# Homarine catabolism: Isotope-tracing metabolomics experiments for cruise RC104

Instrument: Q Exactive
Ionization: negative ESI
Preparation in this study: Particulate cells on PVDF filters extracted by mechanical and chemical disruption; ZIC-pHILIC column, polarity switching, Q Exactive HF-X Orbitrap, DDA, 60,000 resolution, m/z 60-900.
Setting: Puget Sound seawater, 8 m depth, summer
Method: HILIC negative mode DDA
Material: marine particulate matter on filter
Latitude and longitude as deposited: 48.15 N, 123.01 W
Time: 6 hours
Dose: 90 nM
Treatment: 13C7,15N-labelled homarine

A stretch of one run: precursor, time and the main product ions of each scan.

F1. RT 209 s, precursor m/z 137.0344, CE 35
65.997 (5)
93.045 (100)
137.035 (26)

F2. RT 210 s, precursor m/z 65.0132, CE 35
63.923 (1)
64.005 (1)
64.969 (2)
65.013 (100)

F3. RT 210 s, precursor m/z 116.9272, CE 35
59.013 (2)
71.049 (2)
73.028 (2)
90.008 (3)
99.925 (19)
116.927 (100)

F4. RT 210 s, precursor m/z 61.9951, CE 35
60.992 (1)
61.987 (100)
61.995 (38)

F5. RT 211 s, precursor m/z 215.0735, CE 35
65.957 (10)
66.965 (23)
85.028 (7)
93.053 (4)
142.996 (3)
144.000 (5)
144.008 (5)
147.100 (9)
149.115 (13)
215.074 (100)

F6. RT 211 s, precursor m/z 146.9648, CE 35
61.987 (100)

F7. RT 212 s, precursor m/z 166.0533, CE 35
79.956 (46)
80.964 (3)
166.053 (100)

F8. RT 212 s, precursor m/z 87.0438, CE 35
62.971 (2)
83.024 (2)
87.044 (100)

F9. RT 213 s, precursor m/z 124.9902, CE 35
79.956 (4)
96.959 (100)
124.990 (44)

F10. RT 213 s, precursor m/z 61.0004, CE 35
60.992 (100)

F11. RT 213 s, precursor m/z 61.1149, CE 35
60.992 (100)

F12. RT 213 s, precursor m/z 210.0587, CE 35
63.961 (19)
64.969 (15)
92.049 (12)
124.990 (5)
141.000 (71)
156.011 (68)
183.067 (5)
210.059 (100)

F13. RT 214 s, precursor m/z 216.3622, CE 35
63.054 (8)
65.013 (10)
66.965 (27)
68.969 (10)
69.097 (8)
78.918 (9)
144.008 (100)
145.011 (9)
148.112 (12)

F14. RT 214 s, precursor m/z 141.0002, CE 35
63.961 (26)
63.965 (5)
74.993 (100)
101.039 (5)
114.009 (7)
141.001 (29)

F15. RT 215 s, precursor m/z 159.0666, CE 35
61.987 (12)
65.013 (22)
78.918 (100)
93.053 (11)
106.040 (17)
115.075 (13)
118.040 (11)
118.941 (28)
132.056 (25)
159.066 (35)

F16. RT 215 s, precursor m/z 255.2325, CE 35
255.233 (100)

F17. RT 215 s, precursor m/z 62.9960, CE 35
60.992 (1)
62.996 (100)

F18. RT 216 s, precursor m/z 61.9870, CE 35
60.992 (1)
61.987 (100)
61.995 (36)

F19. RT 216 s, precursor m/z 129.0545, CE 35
59.013 (100)
63.956 (46)
65.013 (44)
86.921 (50)
89.013 (46)
129.055 (81)

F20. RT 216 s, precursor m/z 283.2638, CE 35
283.264 (100)

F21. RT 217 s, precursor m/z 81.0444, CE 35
64.018 (5)
65.013 (19)
81.045 (100)

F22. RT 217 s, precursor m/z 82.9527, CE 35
66.958 (5)
82.953 (100)

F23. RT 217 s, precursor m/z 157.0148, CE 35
65.013 (5)
74.993 (6)
78.972 (5)
79.980 (5)
90.970 (32)
92.049 (15)
93.053 (54)
115.029 (6)
130.040 (18)
157.015 (100)

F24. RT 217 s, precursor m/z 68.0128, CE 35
50.002 (32)
65.997 (3)
68.013 (100)

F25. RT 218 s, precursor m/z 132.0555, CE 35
64.018 (7)
65.013 (15)
67.029 (76)
77.013 (8)
81.044 (16)
91.029 (100)
93.000 (6)
105.044 (28)
132.056 (86)

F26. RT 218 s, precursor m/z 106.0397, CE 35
59.995 (1)
64.018 (11)
65.013 (15)
80.036 (1)
106.040 (100)

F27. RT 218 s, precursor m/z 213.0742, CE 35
63.961 (9)
64.969 (20)
92.049 (3)
93.053 (3)
136.043 (2)
141.000 (4)
142.004 (4)
147.100 (7)
149.115 (11)
213.078 (100)

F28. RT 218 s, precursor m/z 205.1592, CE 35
56.995 (7)
59.984 (2)
72.968 (1)
166.053 (3)
189.129 (1)
205.159 (100)

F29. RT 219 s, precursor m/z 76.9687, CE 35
59.966 (4)
59.984 (5)
76.969 (100)

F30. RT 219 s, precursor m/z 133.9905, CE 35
80.964 (100)
133.991 (22)

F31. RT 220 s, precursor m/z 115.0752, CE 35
51.077 (5)
64.890 (5)
71.012 (7)
71.049 (15)
73.039 (12)
79.010 (5)
97.930 (7)
108.984 (5)
115.075 (100)

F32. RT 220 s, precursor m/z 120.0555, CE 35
61.987 (6)
65.013 (4)
65.997 (2)
79.029 (4)
79.956 (5)
114.937 (2)
120.056 (100)

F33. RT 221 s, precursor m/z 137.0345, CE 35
79.956 (4)
93.045 (100)
137.035 (21)

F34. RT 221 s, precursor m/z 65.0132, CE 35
64.005 (2)
64.969 (2)
65.013 (100)

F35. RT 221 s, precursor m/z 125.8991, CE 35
61.833 (2)
64.045 (2)
66.296 (3)
66.346 (2)
66.375 (2)
72.274 (3)
94.839 (2)
109.186 (2)
122.130 (2)
125.899 (100)

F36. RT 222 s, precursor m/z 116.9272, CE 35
59.013 (2)
63.891 (1)
71.049 (1)
73.028 (3)
80.956 (1)
90.008 (3)
99.925 (20)
116.927 (100)

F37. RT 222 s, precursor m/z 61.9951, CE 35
60.992 (1)
61.987 (100)
61.995 (36)

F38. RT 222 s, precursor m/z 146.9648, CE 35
61.987 (100)

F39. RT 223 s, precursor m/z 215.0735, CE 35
65.957 (11)
66.965 (21)
85.028 (11)
93.053 (4)
142.996 (4)
144.000 (5)
144.008 (4)
147.100 (7)
149.115 (11)
215.074 (100)

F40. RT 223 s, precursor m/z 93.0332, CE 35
65.013 (4)
65.038 (2)
65.997 (2)
66.017 (1)
66.034 (2)
73.010 (3)
74.989 (2)
93.033 (100)

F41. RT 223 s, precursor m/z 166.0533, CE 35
79.956 (47)
80.964 (4)
166.053 (100)

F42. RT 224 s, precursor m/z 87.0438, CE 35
51.243 (1)
69.262 (1)
69.292 (1)
71.645 (1)
72.307 (1)
72.338 (1)
75.550 (2)
82.782 (1)
87.044 (100)

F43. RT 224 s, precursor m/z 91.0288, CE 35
50.002 (23)
50.966 (2)
59.013 (2)
59.966 (5)
64.018 (4)
65.013 (2)
68.981 (2)
74.989 (26)
75.961 (4)
91.029 (100)

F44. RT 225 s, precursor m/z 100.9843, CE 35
56.995 (100)
58.029 (50)
60.992 (46)
63.976 (22)
74.992 (52)
84.950 (36)

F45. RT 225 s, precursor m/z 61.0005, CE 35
60.992 (100)

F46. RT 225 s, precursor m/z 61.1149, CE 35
60.992 (100)

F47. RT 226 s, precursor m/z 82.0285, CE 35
64.018 (6)
65.997 (8)
66.008 (8)
66.958 (4)
82.029 (100)

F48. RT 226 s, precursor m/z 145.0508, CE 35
81.033 (15)
83.013 (11)
86.002 (7)
99.044 (13)
99.080 (17)
110.916 (9)
118.040 (100)
126.929 (8)
145.051 (46)

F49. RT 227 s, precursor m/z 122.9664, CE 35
56.995 (33)
58.029 (15)
59.984 (16)
60.992 (20)
64.018 (10)
79.956 (41)
81.045 (100)
82.029 (23)
95.013 (12)

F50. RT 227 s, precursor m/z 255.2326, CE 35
255.233 (100)

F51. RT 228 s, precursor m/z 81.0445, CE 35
64.018 (5)
65.013 (19)
81.045 (100)

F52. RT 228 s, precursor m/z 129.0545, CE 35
57.033 (60)
59.013 (100)
68.991 (50)
69.012 (40)
108.850 (37)
110.005 (38)
111.044 (50)
129.054 (65)

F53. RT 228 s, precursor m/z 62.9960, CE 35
60.992 (1)
62.996 (100)

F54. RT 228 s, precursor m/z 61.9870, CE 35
60.992 (1)
61.987 (100)
61.995 (36)

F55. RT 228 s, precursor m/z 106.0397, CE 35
59.995 (1)
64.018 (11)
65.013 (15)
106.040 (100)

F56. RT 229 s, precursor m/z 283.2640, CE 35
283.264 (100)

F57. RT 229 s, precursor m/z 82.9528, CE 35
66.958 (5)
82.953 (100)

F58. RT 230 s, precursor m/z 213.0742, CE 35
63.961 (10)
64.969 (22)
92.049 (3)
93.053 (4)
136.043 (3)
141.001 (3)
142.004 (5)
147.100 (7)
149.115 (12)
213.078 (100)

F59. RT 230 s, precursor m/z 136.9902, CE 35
64.969 (5)
79.956 (36)
93.045 (100)
136.990 (38)

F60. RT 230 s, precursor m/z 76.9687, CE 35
59.966 (4)
59.984 (4)
76.969 (100)

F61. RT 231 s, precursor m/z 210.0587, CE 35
63.961 (15)
64.969 (15)
92.049 (11)
141.001 (75)
156.012 (66)
156.056 (3)
183.067 (5)
210.059 (100)

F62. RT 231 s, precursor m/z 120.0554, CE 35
52.916 (2)
61.987 (8)
65.013 (3)
65.997 (6)
79.029 (5)
79.956 (3)
120.056 (100)

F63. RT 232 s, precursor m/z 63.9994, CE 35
51.951 (3)
52.476 (3)
55.052 (3)
61.814 (3)
63.999 (100)

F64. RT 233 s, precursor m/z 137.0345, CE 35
64.969 (5)
79.956 (35)
93.045 (100)
137.035 (21)

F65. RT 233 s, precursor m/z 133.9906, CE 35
80.964 (100)
133.991 (21)

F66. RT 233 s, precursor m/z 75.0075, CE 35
59.966 (18)
68.214 (3)
69.143 (3)
69.221 (3)
72.238 (4)
75.007 (100)

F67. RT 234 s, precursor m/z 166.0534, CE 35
79.956 (49)
80.964 (4)
166.054 (100)

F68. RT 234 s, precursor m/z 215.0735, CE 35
65.957 (10)
66.965 (21)
85.028 (19)
92.049 (3)
142.997 (4)
144.000 (5)
144.008 (4)
147.100 (8)
149.116 (14)
215.074 (100)

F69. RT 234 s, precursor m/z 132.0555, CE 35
64.018 (9)
65.013 (14)
67.029 (79)
77.013 (7)
78.986 (6)
81.045 (16)
91.029 (100)
93.000 (7)
105.045 (31)
132.056 (74)

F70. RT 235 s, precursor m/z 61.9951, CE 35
60.992 (1)
61.987 (100)
61.995 (36)

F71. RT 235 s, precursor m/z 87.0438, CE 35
72.882 (1)
87.044 (100)

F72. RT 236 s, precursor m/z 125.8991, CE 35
69.095 (2)
69.097 (3)
73.055 (3)
96.094 (2)
97.898 (2)
111.003 (2)
125.899 (100)

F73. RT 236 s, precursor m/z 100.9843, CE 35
56.995 (100)
58.029 (32)
60.992 (54)
61.987 (23)
76.111 (19)

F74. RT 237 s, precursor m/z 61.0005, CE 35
60.992 (100)

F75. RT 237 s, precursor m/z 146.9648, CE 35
61.987 (100)
119.024 (4)

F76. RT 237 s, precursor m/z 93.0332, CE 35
65.013 (4)
65.038 (2)
65.997 (1)
66.017 (1)
66.034 (4)
73.010 (3)
74.990 (1)
79.050 (1)
93.033 (100)

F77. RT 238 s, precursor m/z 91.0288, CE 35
50.002 (28)
59.966 (5)
64.018 (5)
65.013 (4)
74.989 (27)
75.961 (8)
91.029 (100)

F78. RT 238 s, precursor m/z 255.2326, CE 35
255.233 (100)

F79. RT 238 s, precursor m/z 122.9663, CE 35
56.995 (16)
58.029 (12)
64.018 (11)
65.013 (11)
79.956 (14)
81.045 (100)
82.029 (30)
94.993 (6)
95.060 (6)
96.044 (8)

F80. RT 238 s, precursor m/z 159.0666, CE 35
61.987 (21)
65.013 (32)
78.918 (100)
93.053 (17)
106.040 (18)
115.075 (25)
118.040 (16)
118.941 (25)
132.056 (29)
159.066 (45)

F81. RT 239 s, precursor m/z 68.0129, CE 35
50.002 (40)
65.997 (2)
68.013 (100)

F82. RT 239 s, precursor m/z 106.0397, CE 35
59.995 (2)
64.018 (10)
65.013 (13)
79.029 (1)
106.040 (100)

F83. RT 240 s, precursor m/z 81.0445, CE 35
64.018 (5)
65.013 (17)
81.045 (100)

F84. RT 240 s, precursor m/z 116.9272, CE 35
57.033 (1)
59.013 (1)
71.049 (1)
73.028 (3)
88.001 (1)
90.008 (4)
99.925 (19)
116.927 (100)

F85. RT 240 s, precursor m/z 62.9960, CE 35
62.996 (100)

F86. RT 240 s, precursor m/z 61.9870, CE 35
60.992 (1)
61.987 (100)
61.995 (35)

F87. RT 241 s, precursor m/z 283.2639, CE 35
216.362 (1)
283.264 (100)

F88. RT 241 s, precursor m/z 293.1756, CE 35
61.987 (7)
71.013 (7)
192.115 (6)
220.146 (43)
221.154 (100)
236.105 (82)
293.178 (25)

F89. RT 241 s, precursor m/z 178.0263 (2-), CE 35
63.961 (21)
78.918 (35)
79.956 (27)
80.916 (40)
101.612 (22)
136.016 (37)
152.010 (31)
158.996 (27)
184.967 (24)
218.260 (100)

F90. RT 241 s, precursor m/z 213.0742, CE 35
63.961 (10)
64.969 (20)
92.049 (2)
93.053 (3)
136.043 (2)
141.000 (4)
142.004 (4)
147.100 (7)
149.115 (12)
213.078 (100)

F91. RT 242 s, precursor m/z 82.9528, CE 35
66.958 (5)
82.953 (100)

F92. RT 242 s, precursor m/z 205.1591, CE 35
56.995 (5)
59.984 (1)
123.901 (1)
125.899 (1)
166.053 (4)
189.128 (1)
205.159 (100)

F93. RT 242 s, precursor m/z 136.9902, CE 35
79.956 (10)
93.045 (100)
136.990 (11)

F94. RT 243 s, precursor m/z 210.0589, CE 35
63.961 (13)
64.969 (17)
92.049 (8)
141.001 (74)
156.012 (61)
210.059 (100)

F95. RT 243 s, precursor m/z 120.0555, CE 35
60.966 (2)
61.987 (6)
65.997 (2)
73.880 (2)
79.011 (2)
79.029 (5)
120.056 (100)

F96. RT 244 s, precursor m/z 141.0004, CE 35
51.958 (6)
63.961 (34)
74.993 (100)
93.034 (5)
97.925 (4)
141.000 (23)

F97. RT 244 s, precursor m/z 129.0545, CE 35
82.929 (33)
111.044 (54)
129.055 (100)

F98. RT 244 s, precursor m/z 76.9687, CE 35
59.966 (3)
59.984 (3)
76.969 (100)

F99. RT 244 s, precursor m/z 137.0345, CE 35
79.956 (10)
93.045 (100)
137.035 (19)

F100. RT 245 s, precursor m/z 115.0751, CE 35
71.013 (10)
71.049 (26)
73.039 (8)
74.992 (6)
79.007 (6)
97.930 (6)
115.075 (100)

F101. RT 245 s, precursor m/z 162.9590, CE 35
56.995 (100)
61.987 (7)
82.040 (6)
121.051 (32)
122.966 (39)
135.044 (4)
136.051 (8)
140.977 (28)
162.959 (10)

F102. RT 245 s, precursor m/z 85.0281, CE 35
68.955 (61)
85.028 (100)

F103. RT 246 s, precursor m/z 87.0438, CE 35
64.010 (1)
87.044 (100)

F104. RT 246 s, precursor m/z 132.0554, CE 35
64.018 (5)
65.013 (18)
67.029 (74)
77.013 (11)
81.045 (22)
91.029 (100)
93.000 (8)
105.045 (32)
129.152 (5)
132.056 (100)

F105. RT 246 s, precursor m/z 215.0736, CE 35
65.957 (10)
66.965 (21)
85.028 (15)
93.053 (3)
142.996 (3)
144.000 (5)
144.008 (4)
147.100 (8)
149.115 (11)
215.074 (100)

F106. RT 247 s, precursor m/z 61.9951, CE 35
60.992 (1)
61.987 (100)
61.995 (34)

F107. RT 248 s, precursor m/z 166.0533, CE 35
79.956 (47)
80.964 (4)
166.053 (100)

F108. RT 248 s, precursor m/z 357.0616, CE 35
61.987 (6)
121.028 (100)
181.065 (6)
225.055 (8)
313.072 (9)
357.062 (36)

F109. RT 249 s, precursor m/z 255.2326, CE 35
255.233 (100)

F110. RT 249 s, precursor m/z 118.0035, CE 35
56.981 (11)
64.018 (29)
65.013 (18)
65.997 (14)
71.027 (12)
82.961 (11)
91.029 (22)
100.925 (34)
118.004 (100)

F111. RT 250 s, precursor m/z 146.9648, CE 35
61.987 (100)

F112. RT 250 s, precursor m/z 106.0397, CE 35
59.995 (3)
64.018 (10)
65.013 (15)
79.029 (1)
106.040 (100)

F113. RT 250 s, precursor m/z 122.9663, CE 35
56.995 (24)
58.029 (19)
59.984 (12)
64.018 (11)
65.013 (12)
79.956 (7)
81.045 (100)
82.029 (29)
93.955 (5)
95.060 (9)

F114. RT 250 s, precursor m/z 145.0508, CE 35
65.013 (13)
83.013 (17)
99.044 (33)
99.080 (23)
100.059 (11)
118.040 (100)
122.108 (10)
127.003 (27)
145.051 (53)

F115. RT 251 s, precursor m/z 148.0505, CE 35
65.013 (22)
65.997 (17)
78.918 (100)
92.049 (24)
106.040 (17)
111.886 (9)
115.073 (8)
138.843 (9)
146.097 (33)
148.051 (62)

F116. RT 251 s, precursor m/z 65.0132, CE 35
63.961 (1)
64.005 (3)
64.969 (2)
65.013 (100)

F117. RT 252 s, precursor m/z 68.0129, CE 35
50.002 (37)
65.997 (2)
68.013 (100)

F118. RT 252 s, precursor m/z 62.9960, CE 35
60.992 (1)
62.996 (100)
